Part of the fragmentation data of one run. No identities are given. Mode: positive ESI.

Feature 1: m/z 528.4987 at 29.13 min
86.0331 7
102.0970 100
104.1040 17
184.1350 27
244.1680 28
262.2090 4
283.3421 5
510.2991 5

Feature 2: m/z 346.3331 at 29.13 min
54.9700 63
56.9240 84
66.9580 71
69.0350 74
81.0010 100
83.0841 54
95.1090 93
97.0471 80
121.0790 88
327.3510 62

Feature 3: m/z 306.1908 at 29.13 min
73.0290 8
87.9790 17
95.0641 5
99.0790 100
108.9860 4
113.0330 7
124.1661 4
162.1450 8
178.9740 5
288.2491 8

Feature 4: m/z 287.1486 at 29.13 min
54.9060 27
69.0480 46
72.9480 22
85.0340 25
99.0330 100
111.1261 77
135.0350 27
161.0150 30
163.0100 22
269.2340 56

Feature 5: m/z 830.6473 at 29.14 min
86.1030 23
146.9700 19
184.0901 84
185.0380 8
570.7081 8
625.5590 9
647.5620 100
650.6760 11
771.5101 41

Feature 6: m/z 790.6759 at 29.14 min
86.0620 5
184.0771 100
185.0110 27
186.0710 11
262.2631 16

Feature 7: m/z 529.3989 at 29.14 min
86.0760 5
184.0500 100
185.0630 25
263.9110 4
264.2970 5
369.3680 10
512.4970 15
513.0640 3
513.4550 4

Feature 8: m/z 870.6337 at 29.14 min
146.9520 16
184.0511 17
665.6980 10
687.6280 63
811.6780 100
812.1591 4

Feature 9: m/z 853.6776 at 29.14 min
86.1041 5
184.1170 100
185.1170 25
186.0770 15
670.7560 4

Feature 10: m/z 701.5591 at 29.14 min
86.0981 3
184.0271 100
185.0910 19
339.3741 13
364.2360 4
553.4800 3

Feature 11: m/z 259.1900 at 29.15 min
54.9750 45
81.0811 55
95.0391 65
100.9851 87
111.0480 78
123.0431 100
128.9771 68
174.9910 70
177.1641 48
216.9740 97

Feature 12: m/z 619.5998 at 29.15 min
95.0840 34
109.0360 28
289.3040 31
313.2900 58
337.2480 29
339.3161 34
363.3550 48
527.4971 44
545.4980 28
601.5300 100

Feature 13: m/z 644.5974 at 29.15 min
81.1000 21
159.0420 32
262.2400 47
263.2631 33
289.2810 49
339.2600 52
363.3260 31
407.0810 27
545.2350 61
627.4060 100

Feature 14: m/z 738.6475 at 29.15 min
86.1130 7
184.0300 100
185.0410 25
185.9930 9
236.1910 9
237.2121 9
264.2401 9
265.3000 8
313.2890 9
599.5220 15

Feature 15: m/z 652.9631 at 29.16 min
385.7550 27
427.8611 18
469.9410 50
484.8450 26
511.9240 47
527.0560 41
554.0420 100
581.1630 22
585.9960 17
637.2910 24

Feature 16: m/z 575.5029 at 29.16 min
80.9950 11
95.0861 11
123.1040 6
224.2211 8
236.2511 100
252.2091 7
254.2021 20
264.2071 86
282.2520 16
558.6530 12

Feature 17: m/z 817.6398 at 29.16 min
86.0281 6
184.1080 100
185.0470 30
186.0800 15
634.7020 6
758.5820 13

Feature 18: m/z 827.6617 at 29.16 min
86.0840 5
184.0500 100
185.0280 28
185.9691 15

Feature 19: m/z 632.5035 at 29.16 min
97.0320 17
184.1200 22
227.1240 18
279.1260 38
282.1451 15
283.2191 100
335.1411 53
338.3340 14
391.2690 34
447.1980 19

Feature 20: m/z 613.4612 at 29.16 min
71.0241 10
81.0480 6
85.0090 5
277.0530 28
281.0400 4
333.1841 100
389.1480 61
392.3370 5
445.2350 28
501.2790 4

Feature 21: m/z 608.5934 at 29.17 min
299.3110 20
300.2380 37
301.2470 49
302.2801 18
347.3740 36
348.3630 51
349.3581 27
496.2850 63
552.2870 30
573.5920 100

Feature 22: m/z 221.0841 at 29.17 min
73.0070 15
75.0940 6
91.0930 15
93.0370 7
121.0660 5
123.0970 4
148.9810 100
167.0520 4
177.1480 9
209.0350 7

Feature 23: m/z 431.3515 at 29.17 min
56.9480 28
71.0870 30
73.0270 18
91.0530 18
151.0730 19
165.0520 35
167.0180 92
207.0031 27
361.1050 42
431.3481 100

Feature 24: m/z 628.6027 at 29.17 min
81.0490 4
95.0110 5
250.2820 10
262.2971 100
264.2451 8
280.2180 18
341.3200 4
342.3820 4
610.6770 20

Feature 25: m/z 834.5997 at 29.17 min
86.0100 7
147.0030 3
184.0851 100
651.6281 26
775.5991 14

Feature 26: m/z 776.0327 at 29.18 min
184.0480 100
185.0410 31
315.2141 23
316.3460 34
384.7111 14
426.8140 15
468.7300 18
510.9481 33
514.7360 18
542.9910 15

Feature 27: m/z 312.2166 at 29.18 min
56.9521 100
149.1420 22
221.1210 35
222.1761 63
224.9630 21
225.9600 37
238.9901 48
240.0980 72
249.2390 64
267.1731 40

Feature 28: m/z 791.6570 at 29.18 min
184.1440 100
185.0851 31
186.0710 20
262.2170 28
263.2090 17
314.3100 19
611.6011 4
732.5421 4
774.3010 4
791.6630 9

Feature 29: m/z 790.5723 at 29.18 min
86.1151 5
184.0641 100
185.0300 26
186.0551 11
262.2870 15

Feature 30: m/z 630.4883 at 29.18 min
262.1830 14
263.2421 15
264.2350 22
277.0910 18
333.1100 95
389.2010 100
392.1860 8
445.2890 70
501.3460 25
612.6470 9

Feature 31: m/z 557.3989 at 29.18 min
164.9351 4
277.1050 60
333.0781 100
336.3300 4
389.2350 52
392.3470 3
445.2291 10

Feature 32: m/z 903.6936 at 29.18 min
86.0720 7
184.0670 100
185.0300 30
186.0701 16

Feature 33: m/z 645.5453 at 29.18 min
95.0520 43
121.0420 19
159.0790 22
184.1110 24
289.2701 100
339.3141 98
347.1860 62
363.3120 59
545.1031 31
627.5660 91

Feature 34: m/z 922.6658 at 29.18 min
80.9491 5
83.0660 4
86.1040 13
95.0320 6
109.1370 4
146.9321 23
335.1681 6
717.6450 14
739.6530 84
863.6850 100

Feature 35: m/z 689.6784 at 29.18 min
85.0090 16
86.0950 5
184.0760 100
184.9980 17
299.2131 4
313.0210 3
378.0920 4
483.0570 5
578.3440 5
644.6060 4

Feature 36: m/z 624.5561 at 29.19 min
148.8990 24
166.9091 25
221.0840 76
225.0461 72
239.0641 100
295.1230 52
299.1060 44
327.2751 21
369.1380 31
589.5931 49

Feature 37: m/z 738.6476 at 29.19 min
184.0930 100
185.0600 11
186.0351 6
495.2070 4
551.3810 4
552.3610 9
607.4650 5
608.3420 6
613.6190 6
664.4061 4

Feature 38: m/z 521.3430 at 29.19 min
95.0390 14
102.1161 15
104.0820 77
105.0610 23
184.0741 100
185.0850 32
264.1980 10
265.2121 15
465.2070 16
503.2610 26

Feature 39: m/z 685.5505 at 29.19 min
184.0810 17
225.2041 7
272.1620 6
411.3280 8
412.2961 12
426.2950 16
430.0290 6
538.4781 29
570.5480 100
570.9810 13

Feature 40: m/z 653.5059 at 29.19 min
69.0190 3
90.9311 4
95.0670 5
118.9720 3
485.3310 14
541.4630 83
542.2520 3
597.5060 100
598.3340 3

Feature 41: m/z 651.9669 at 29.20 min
383.9590 40
426.0600 18
467.9440 100
482.8230 26
483.2231 18
509.9310 84
524.8911 67
551.9630 85
552.3171 29
583.9410 36

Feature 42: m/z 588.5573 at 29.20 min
71.0800 13
81.0141 13
226.2480 13
299.3270 50
300.2860 86
301.2390 61
346.3760 35
347.3860 70
348.3330 59
572.6121 100

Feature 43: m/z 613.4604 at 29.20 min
68.9690 15
71.0031 19
89.0340 14
276.8571 15
277.1990 15
333.1620 88
334.1430 100
389.2791 56
390.2500 77
446.2580 22

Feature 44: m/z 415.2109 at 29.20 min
91.0001 4
119.0731 100
120.1110 61
134.9530 3
345.1871 3

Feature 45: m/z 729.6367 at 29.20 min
86.0220 3
88.1050 4
142.0670 31
184.0600 100
337.2840 12
338.2801 12
393.2700 3

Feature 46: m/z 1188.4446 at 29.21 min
299.3260 25
346.3130 100
347.2040 15
356.8090 18
384.7410 19
496.8540 16
511.8720 15
570.5040 66
620.7610 21
735.1451 14

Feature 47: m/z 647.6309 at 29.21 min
95.0801 12
262.3280 15
262.9730 12
264.1740 20
369.2060 17
370.3600 13
535.3970 100
591.4321 46
611.6971 13
629.5360 15

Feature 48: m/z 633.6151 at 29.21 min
80.9071 53
109.1080 47
279.0600 39
284.1550 33
335.0970 40
425.7770 100
448.3381 34
467.9140 68
509.9171 62
551.8561 50

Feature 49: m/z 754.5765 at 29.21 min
86.0790 4
184.0630 100
185.0430 29
186.0560 12
363.2780 6
364.3021 6
570.6380 9

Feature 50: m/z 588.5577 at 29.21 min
69.0050 10
81.0431 14
95.0741 16
109.1140 10
225.2271 18
243.2440 14
271.3321 17
299.2591 96
345.3661 100
569.5950 62

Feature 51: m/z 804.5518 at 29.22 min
146.9560 18
184.0101 100
185.0150 9
387.3300 6
495.2360 13
551.4210 15
599.5520 6
607.4110 8
621.5170 73
745.5450 29

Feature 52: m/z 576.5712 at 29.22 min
67.0520 12
81.0521 17
95.0981 25
109.1220 15
123.1120 13
236.2581 71
252.2640 59
264.7851 15
282.2501 100
558.5710 24

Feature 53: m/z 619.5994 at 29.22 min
81.0910 31
83.0910 30
454.7340 73
469.9050 38
496.8630 78
511.8080 74
528.4581 47
538.9870 64
546.3820 32
602.5710 100

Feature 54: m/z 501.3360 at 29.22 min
56.9660 71
73.9751 23
159.0701 7
203.0910 6
277.0570 100
333.1190 88
336.1281 6
381.3520 13
389.1400 29
445.1360 6

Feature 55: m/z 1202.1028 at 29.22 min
372.3940 17
556.5530 17
610.5450 34
611.2800 25
611.6350 100
612.5440 86
613.6631 98
788.5140 19
970.8460 19
1192.7070 17

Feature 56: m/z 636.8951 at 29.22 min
81.0740 11
95.0070 14
109.0151 10
263.2410 6
313.3470 6
335.2310 8
337.3091 83
339.2860 100
341.3101 9
601.5391 66

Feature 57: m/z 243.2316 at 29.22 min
54.9411 31
57.0321 100
68.9921 29
71.0470 33
83.0110 14
85.0991 9
88.9820 22
95.0171 13
103.0880 13
117.1340 8

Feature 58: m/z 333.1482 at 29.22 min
56.9310 100
99.1010 8
109.0370 22
149.0530 9
183.0101 9
197.0090 17
209.1031 9
277.0861 22
291.1090 6
315.1981 8

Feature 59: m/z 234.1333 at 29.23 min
57.0180 11
70.8951 9
83.1000 15
101.0570 17
111.0780 63
129.1440 17
154.9931 79
173.0701 100
199.1460 9
217.0361 82

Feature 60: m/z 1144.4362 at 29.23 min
356.7020 100
384.8650 46
426.7621 29
558.8710 23
601.0340 23
608.0580 23
609.1340 27
619.0240 23
693.0900 31
735.2140 46

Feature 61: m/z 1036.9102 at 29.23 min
183.9971 31
279.2930 6
444.3300 11
449.3390 100
467.2150 8
555.1090 9
610.4650 9
756.7200 8
928.6810 9
929.7430 6

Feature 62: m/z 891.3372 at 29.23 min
184.0860 12
314.3351 100
806.5471 3
874.3780 29

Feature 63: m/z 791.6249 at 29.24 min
86.0520 6
184.0600 100
185.0000 31
185.9921 21
252.2500 4
262.2320 8
263.2610 3
265.2950 21
314.3270 19
611.6640 3

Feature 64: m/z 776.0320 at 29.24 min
183.9680 100
386.7780 17
428.7510 20
470.8910 25
512.9460 28
516.8470 25
544.7480 22
581.0391 34
608.0981 21
717.9930 38

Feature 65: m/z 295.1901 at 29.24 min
56.9730 18
72.9650 23
91.0630 25
137.0350 4
175.1470 4
221.2590 5
224.9561 100
227.0480 15
249.1310 4
277.1240 5

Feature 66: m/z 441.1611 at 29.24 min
57.0140 13
98.9311 100
111.1100 15
159.0380 19
328.0000 10
329.0490 18
352.1071 33
356.6640 12
381.2621 20
385.1730 30

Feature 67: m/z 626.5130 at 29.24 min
95.0550 8
121.1110 4
252.2180 8
262.2370 19
264.2751 100
280.2731 4
282.3051 15
341.2961 6
342.1930 4
610.7501 41

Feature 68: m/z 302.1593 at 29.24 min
56.9781 28
57.9981 9
71.0590 10
85.0920 6
95.0180 8
99.0540 100
102.0130 9
109.0450 6
123.1071 6
213.0540 10

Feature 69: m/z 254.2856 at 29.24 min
67.0110 34
79.1050 23
80.9761 28
93.0380 43
95.0650 25
97.0851 9
107.1060 30
121.1121 100
135.1241 59
149.0621 25

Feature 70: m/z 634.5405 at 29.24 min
95.0680 23
313.2950 15
335.1330 18
337.3280 87
339.3460 29
384.7370 20
468.9490 15
510.8840 22
599.5630 38
634.5380 100

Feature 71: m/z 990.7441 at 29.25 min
264.2581 13
265.0940 5
282.3181 13
282.7200 4
300.3100 15
318.2511 5
366.4351 4
630.6880 10
648.6830 100
666.6310 26

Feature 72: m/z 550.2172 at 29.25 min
240.1440 14
240.9890 14
356.6591 39
384.7500 100
426.7470 60
441.1070 16
468.7210 24
496.2580 16
497.2791 42
510.9800 15

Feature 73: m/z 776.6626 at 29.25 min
86.0490 7
146.9060 6
184.1100 100
185.1060 15
186.1450 10
315.2830 5
385.2480 13
571.6140 5
593.5291 13
717.5331 6

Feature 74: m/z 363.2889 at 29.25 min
56.9530 31
67.0790 6
69.0520 4
80.9911 15
105.0780 4
121.1460 5
149.0620 100
251.0750 18
289.3500 6
307.0161 8

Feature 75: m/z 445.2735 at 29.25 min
56.9541 30
73.0510 23
91.0740 21
149.0891 21
166.9610 18
185.1140 26
186.0810 17
203.1040 99
204.1481 55
358.9540 100

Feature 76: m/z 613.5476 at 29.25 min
69.0510 13
95.0760 20
97.1161 18
121.1120 13
135.0751 13
277.0970 38
307.2931 43
333.1570 100
389.2071 60
445.2550 30

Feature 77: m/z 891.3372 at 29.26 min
184.0491 100
311.3361 10
506.2330 7
558.6490 5
624.6100 7
704.0060 5
807.7570 10
822.2020 6
875.3301 17
875.8920 5

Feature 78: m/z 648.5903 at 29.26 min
109.0790 17
184.0401 23
264.2060 18
265.2281 25
299.1860 100
327.2931 25
346.3650 94
536.3301 40
570.6220 61
630.6670 35

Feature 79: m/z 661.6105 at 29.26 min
340.3720 3
383.2170 3
439.2720 21
495.3590 100
551.3800 72
607.4780 37

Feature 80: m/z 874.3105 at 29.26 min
125.0820 3
184.0341 100
185.1410 11
314.3850 71
315.3521 94

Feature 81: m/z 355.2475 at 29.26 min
56.9040 21
73.0490 66
91.0910 65
95.0500 8
123.0851 8
165.0820 7
249.1310 19
267.1740 22
269.0120 17
284.9190 100

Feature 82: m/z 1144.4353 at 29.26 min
354.7290 42
355.7740 100
356.7180 23
383.8030 47
397.8360 26
424.7790 23
608.0670 29
618.0190 24
650.0950 23
734.1660 49

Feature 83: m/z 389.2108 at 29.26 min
56.9540 100
111.0430 16
129.1310 18
147.0410 14
192.9830 13
202.0240 31
222.9680 10
227.0521 15
277.0551 35
356.0591 12

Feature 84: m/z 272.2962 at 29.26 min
69.0470 61
83.0520 62
97.0080 44
98.0701 43
109.0730 40
111.0360 50
121.1020 57
136.1800 46
145.1090 43
255.1631 100

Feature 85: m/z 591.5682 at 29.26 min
97.1200 17
299.2670 31
300.1501 43
301.2061 55
302.3700 23
347.3420 43
348.3120 70
349.4010 37
535.4600 49
573.6171 100

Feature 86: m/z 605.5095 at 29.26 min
96.1180 13
97.1340 7
273.3370 15
299.3560 44
300.0350 100
346.1250 44
346.7810 87
569.9550 10
570.4100 49
570.9200 54

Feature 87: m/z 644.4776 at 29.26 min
184.0860 19
184.9960 17
262.2510 100
299.1451 94
314.9771 15
346.3170 26
373.3790 18
455.1450 17
469.2631 20
483.2360 31

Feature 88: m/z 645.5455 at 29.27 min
252.3001 20
262.2310 21
264.2640 100
299.2491 23
339.2281 24
347.2431 34
348.2191 29
369.3760 48
374.1790 17
628.6310 28

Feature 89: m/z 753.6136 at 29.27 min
86.1230 4
184.0311 100
185.0610 29
186.0860 11
363.2921 11
364.3581 11
392.2921 4
393.3351 4
570.6160 9

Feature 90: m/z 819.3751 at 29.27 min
184.0240 28
185.0730 3
342.3470 100
802.3400 20

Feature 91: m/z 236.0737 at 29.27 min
55.9520 14
56.9860 26
58.0150 8
76.9911 8
95.0390 43
104.0110 17
141.0520 46
179.0680 11
180.1680 20
219.0410 100

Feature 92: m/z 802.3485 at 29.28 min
184.0350 70
185.0611 10
342.4150 52
343.2730 100
343.8630 4

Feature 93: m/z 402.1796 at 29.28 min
99.0300 100
100.0370 41
171.0871 34
220.9530 24
222.0571 40
225.0310 66
226.0361 60
239.1530 34
240.0230 49
296.0660 61

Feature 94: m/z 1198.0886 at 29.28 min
110.9290 25
179.1390 16
300.2590 16
502.2550 16
516.2801 24
570.7810 21
608.4711 43
609.3110 25
609.6410 97
610.6270 100

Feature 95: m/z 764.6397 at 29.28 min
102.1350 5
184.0271 48
185.0690 16
186.0721 12
250.2141 9
262.2411 100
264.3010 5
280.3481 8
584.6210 7
586.6671 5

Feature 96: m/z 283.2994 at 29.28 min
54.9030 11
57.0450 3
88.1050 37
141.9980 100

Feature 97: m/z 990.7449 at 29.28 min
282.2471 13
318.2790 8
621.5920 7
624.5770 8
631.4960 13
648.6350 48
649.7240 100
667.7990 19
752.7770 7
973.7141 8

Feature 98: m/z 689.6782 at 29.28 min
85.0850 19
102.0911 100
104.0720 21
184.1691 98
185.0971 15
382.8170 15
507.8711 9
523.8240 8
549.8020 10
550.4841 16

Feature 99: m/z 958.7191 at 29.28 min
184.1940 10
250.2220 100
252.2010 9
264.2070 75
268.0331 21
586.5470 9
598.4650 25
598.7910 9
616.6500 57
940.8890 9

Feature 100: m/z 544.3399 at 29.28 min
86.0000 5
104.0691 54
184.0551 100
355.3480 18
383.3400 9
485.0100 7
485.3300 8
491.4520 6
526.3141 14
527.4211 5

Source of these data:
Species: Homo sapiens
Instrument: Orbitrap Eclipse
Preparation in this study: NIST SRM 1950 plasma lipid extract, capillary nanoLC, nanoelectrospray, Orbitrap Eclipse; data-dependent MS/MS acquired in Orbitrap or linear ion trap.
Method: MS/MS in quadrupole linear ion trap
Material: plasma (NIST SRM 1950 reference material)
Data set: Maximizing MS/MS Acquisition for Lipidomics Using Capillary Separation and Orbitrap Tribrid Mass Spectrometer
